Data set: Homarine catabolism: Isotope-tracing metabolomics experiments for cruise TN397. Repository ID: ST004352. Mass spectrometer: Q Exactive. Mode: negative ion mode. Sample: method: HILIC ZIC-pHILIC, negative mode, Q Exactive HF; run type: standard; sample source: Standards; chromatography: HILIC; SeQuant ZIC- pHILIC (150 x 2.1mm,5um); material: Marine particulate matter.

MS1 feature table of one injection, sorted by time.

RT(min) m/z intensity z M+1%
13.55 98.0349 4.7e4 - -
13.57 259.0227 4.7e5 1 8
13.60 122.0349 3.2e5 - -
13.60 61.0271 9.6e4 - -
13.60 191.0570 6.0e4 - -
13.60 174.0780 5.1e4 - -
13.60 178.0616 4.7e4 - -
13.60 102.9876 4.5e4 - -
13.61 133.0133 4.9e4 - -
13.63 117.0181 1.4e5 - -
13.64 113.0234 4.3e4 - -
13.66 61.0013 3.1e5 - -
13.66 103.0026 4.6e4 - -
13.68 93.0003 5.4e4 - -
13.68 204.0887 5.0e4 - -
13.68 134.0463 4.5e4 - -
13.69 466.0025 6.9e4 - -
13.69 137.9397 6.3e4 - -
13.69 98.9657 4.3e4 - -
13.71 426.0227 7.0e4 - -
13.71 191.9752 6.9e4 - -
13.72 214.0789 5.9e4 - -
13.74 76.9868 1.9e5 - -
13.74 164.0823 5.3e4 - -
13.81 142.0402 5.4e4 - -
13.83 150.9587 5.6e4 - -
13.88 94.9632 5.1e4 - -
13.92 210.0782 5.8e4 - -
13.92 61.0079 4.9e4 - -
13.94 190.9743 1.6e5 - -
13.94 116.0343 5.1e4 - -
13.94 337.9063 4.4e4 - -
13.95 76.9869 3.4e5 - -
13.95 115.0027 4.6e4 - -
13.98 124.0506 2.4e5 - -
14.01 587.0175 6.1e4 - -
14.03 172.9763 6.0e4 - -
14.03 95.0604 5.8e4 - -
14.03 208.9497 5.4e4 - -
14.03 174.0779 4.5e4 - -
